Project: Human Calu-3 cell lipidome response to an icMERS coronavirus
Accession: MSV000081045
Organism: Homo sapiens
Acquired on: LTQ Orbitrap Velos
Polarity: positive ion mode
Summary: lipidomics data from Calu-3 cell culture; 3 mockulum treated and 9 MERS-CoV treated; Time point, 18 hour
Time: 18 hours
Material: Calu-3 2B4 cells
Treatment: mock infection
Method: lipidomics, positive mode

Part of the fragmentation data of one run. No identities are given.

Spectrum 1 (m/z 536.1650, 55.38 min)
1) 415.0375/537
2) 359.0291/120
3) 344.9771/166
4) 341.0183/151
5) 326.9664/119
6) 299.0622/761
7) 281.0515/999
8) 239.0956/43
9) 225.0434/39
10) 223.0641/108
11) 221.0848/135
12) 167.0557/66
13) 149.0451/497
14) 147.0659/132

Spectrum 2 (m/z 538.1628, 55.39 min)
1) 505.1062/245
2) 417.0357/999
3) 416.0378/189
4) 415.0374/151
5) 361.0265/132
6) 346.9742/114
7) 343.0157/162
8) 301.0594/627
9) 300.0626/264
10) 299.0621/549
11) 283.0488/843
12) 282.0521/347
13) 281.0515/763
14) 223.0675/98
15) 221.0846/128
16) 151.0416/148
17) 149.0450/542
18) 147.0659/157

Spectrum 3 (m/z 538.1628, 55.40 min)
1) 521.1069/999
2) 505.1415/382
3) 283.0319/108
4) 282.0535/41
5) 281.0356/76

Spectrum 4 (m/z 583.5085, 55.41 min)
1) 565.5446/344
2) 547.5856/51
3) 527.5058/80
4) 509.5360/80
5) 491.5026/184
6) 305.3600/36
7) 287.2570/62
8) 285.1693/161
9) 281.3086/43
10) 279.2349/999
11) 277.2150/86
12) 271.2045/57
13) 269.1763/213
14) 267.2431/71
15) 261.2002/47
16) 203.1090/91
17) 201.1046/43
18) 134.9987/41

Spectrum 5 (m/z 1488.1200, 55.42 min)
1) 927.5616/208
2) 902.0115/119
3) 794.9935/60
4) 782.5406/93
5) 770.6279/63
6) 768.6333/121
7) 760.4382/155
8) 758.7253/186
9) 746.6047/125
10) 746.0002/99
11) 744.6321/999
12) 733.9579/55
13) 723.5730/77
14) 721.0985/186
15) 719.7536/136
16) 718.7158/199
17) 706.7590/89
18) 669.4316/90

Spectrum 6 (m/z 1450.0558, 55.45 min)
1) 948.9708/177
2) 948.0056/178
3) 946.9823/65
4) 760.7419/119
5) 726.7391/426
6) 725.6460/999
7) 724.6193/691
8) 706.7234/55
9) 690.6792/55
10) 585.5905/51
11) 584.6345/114
12) 583.6459/58
13) 485.2766/39
14) 365.3168/153
15) 364.2691/328
16) 362.3215/38
17) 361.3065/114

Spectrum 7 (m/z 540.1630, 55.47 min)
1) 419.0333/769
2) 418.0354/221
3) 417.0351/257
4) 348.9727/138
5) 346.9738/154
6) 303.0568/324
7) 302.0590/244
8) 301.0594/770
9) 300.0624/189
10) 299.0617/219
11) 285.0464/386
12) 284.0488/350
13) 283.0487/999
14) 282.0520/307
15) 281.0515/326
16) 151.0417/408
17) 149.0450/618
18) 147.0658/147

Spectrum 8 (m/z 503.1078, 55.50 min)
1) 415.0374/515
2) 359.0291/163
3) 344.9771/402
4) 341.0182/228
5) 326.9664/262
6) 299.0623/680
7) 281.0516/885
8) 239.0954/90
9) 221.0847/267
10) 167.0557/126
11) 149.0451/999
12) 147.0659/271

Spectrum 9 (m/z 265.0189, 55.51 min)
1) 265.0204/999
2) 247.2422/5

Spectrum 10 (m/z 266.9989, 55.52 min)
1) 224.9794/999

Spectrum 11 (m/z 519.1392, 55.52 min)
1) 415.0369/176
2) 359.0301/96
3) 344.9767/284
4) 341.0176/141
5) 326.9657/238
6) 299.0621/771
7) 281.0515/999
8) 239.0940/43
9) 225.0429/76
10) 223.0647/41
11) 221.0841/146
12) 167.0558/79
13) 149.0451/695
14) 147.0659/137

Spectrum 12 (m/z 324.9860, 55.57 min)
1) 324.9872/999
2) 309.9610/7

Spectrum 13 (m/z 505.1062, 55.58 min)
1) 417.0356/963
2) 416.0375/117
3) 361.0271/195
4) 346.9746/310
5) 344.9778/137
6) 343.0159/235
7) 328.9632/202
8) 301.0595/460
9) 300.0628/194
10) 299.0623/394
11) 283.0490/629
12) 282.0519/247
13) 281.0517/526
14) 221.0847/211
15) 167.0559/135
16) 151.0417/264
17) 149.0451/999
18) 147.0659/238

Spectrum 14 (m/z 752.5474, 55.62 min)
1) 752.5515/79
2) 693.4841/100
3) 392.2773/49
4) 391.2773/77
5) 390.2807/57
6) 389.2966/817
7) 388.2931/999
8) 387.2893/506
9) 366.2702/66
10) 365.2659/145
11) 364.2610/201
12) 363.2811/206
13) 362.2783/230
14) 361.2743/154
15) 267.2904/56
16) 266.2860/60
17) 121.0713/46
18) 93.0694/53

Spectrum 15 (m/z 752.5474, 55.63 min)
1) 734.5950/580
2) 693.6407/125
3) 611.5833/45
4) 392.3124/270
5) 391.3132/478
6) 390.2840/283
7) 389.3253/330
8) 388.3358/534
9) 387.3282/208
10) 366.2795/519
11) 365.2865/999
12) 364.2650/734
13) 363.3316/83
14) 362.2886/112
15) 361.3648/61
16) 267.2354/44
17) 266.2371/30

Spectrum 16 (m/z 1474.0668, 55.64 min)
1) 830.7046/37
2) 768.6990/51
3) 760.8190/56
4) 758.6558/276
5) 750.7721/999
6) 749.5189/78
7) 744.7031/377
8) 730.6082/172
9) 724.8522/83
10) 714.6272/104
11) 706.6968/185
12) 655.7039/60
13) 609.6735/404
14) 364.2931/77

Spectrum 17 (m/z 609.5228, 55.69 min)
1) 591.5908/325
2) 573.6470/50
3) 535.5610/54
4) 517.6225/80
5) 355.1766/49
6) 311.2006/76
7) 305.2512/243
8) 287.3272/67
9) 285.2684/51
10) 279.2509/999
11) 277.2488/48
12) 269.2769/54
13) 267.2521/45
14) 261.2647/49
15) 213.2086/58
16) 199.1523/45
17) 187.1258/41
18) 145.1044/45

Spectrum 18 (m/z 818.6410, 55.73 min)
1) 760.6559/594
2) 759.6908/248
3) 720.7051/47
4) 677.7533/182
5) 633.6760/395
6) 632.8024/31
7) 631.5588/34
8) 552.5271/57
9) 184.0588/999

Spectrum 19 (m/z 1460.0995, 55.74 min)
1) 928.0507/49
2) 910.8876/63
3) 885.6761/999
4) 884.6101/759
5) 805.5938/58
6) 784.7891/82
7) 771.9064/48
8) 760.8347/72
9) 746.5471/93
10) 744.7318/351
11) 742.6646/58
12) 730.7079/39
13) 718.7356/55
14) 702.5757/44
15) 308.0635/267

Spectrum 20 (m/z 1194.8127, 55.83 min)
1) 953.5026/118
2) 952.8083/42
3) 899.6680/101
4) 897.3525/492
5) 896.1966/57
6) 843.6500/107
7) 841.4587/711
8) 840.7635/247
9) 839.6496/62
10) 787.5822/98
11) 785.9105/31
12) 785.2083/999
13) 731.4743/555
14) 729.2303/716
15) 675.4005/400
16) 619.3243/231
17) 563.2948/228

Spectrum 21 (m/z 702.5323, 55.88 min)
1) 684.5966/260
2) 561.5612/57
3) 366.2491/567
4) 365.2701/999
5) 364.2847/686
6) 339.2764/176
7) 338.2716/251
8) 337.2697/154

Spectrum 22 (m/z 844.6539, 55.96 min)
1) 826.9070/38
2) 786.8077/999
3) 785.7880/502
4) 784.6362/59
5) 703.6207/31
6) 690.8807/31
7) 659.7639/325
8) 645.7952/51
9) 184.1037/147

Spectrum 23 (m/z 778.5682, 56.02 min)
1) 760.6017/316
2) 759.6180/59
3) 719.5220/53
4) 392.2665/452
5) 391.2722/999
6) 390.3006/652
7) 389.2983/267
8) 388.2848/359
9) 387.3041/182

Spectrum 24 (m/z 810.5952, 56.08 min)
1) 751.5591/334
2) 750.6846/999
3) 749.9470/143
4) 627.6459/55
5) 626.6774/158
6) 184.0230/55

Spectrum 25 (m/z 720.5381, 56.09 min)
1) 579.5267/354
2) 578.5240/57
3) 186.0777/68
4) 185.0771/151
5) 184.0735/999

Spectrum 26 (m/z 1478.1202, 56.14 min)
1) 1419.0956/61
2) 945.8127/36
3) 943.7843/37
4) 927.7993/34
5) 788.8329/35
6) 786.7133/349
7) 774.6379/101
8) 760.7389/526
9) 759.9387/61
10) 758.8889/44
11) 745.6180/62
12) 744.6230/56
13) 734.7645/48
14) 732.7789/89
15) 718.6068/999
16) 706.6898/60
17) 692.6013/232
18) 691.6230/69

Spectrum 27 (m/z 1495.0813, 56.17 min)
1) 1436.1499/51
2) 944.6803/134
3) 943.7955/100
4) 918.7794/50
5) 787.7631/47
6) 776.6484/50
7) 775.7058/120
8) 774.6989/158
9) 762.6788/156
10) 761.6252/712
11) 760.6367/842
12) 749.7279/109
13) 748.7578/90
14) 735.6239/471
15) 734.6270/999
16) 733.6990/270
17) 732.7556/99
18) 707.6443/49

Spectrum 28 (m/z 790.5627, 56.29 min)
1) 731.5018/35
2) 187.0813/67
3) 186.0778/339
4) 185.0770/322
5) 184.0734/999

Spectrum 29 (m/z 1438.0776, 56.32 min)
1) 720.5906/248
2) 719.6234/655
3) 718.5925/565
4) 579.5800/368
5) 578.5950/999
6) 577.5846/824

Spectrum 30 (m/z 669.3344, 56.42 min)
1) 652.3391/999
2) 651.1625/90
3) 340.0600/318
4) 295.3047/891
5) 277.2841/91
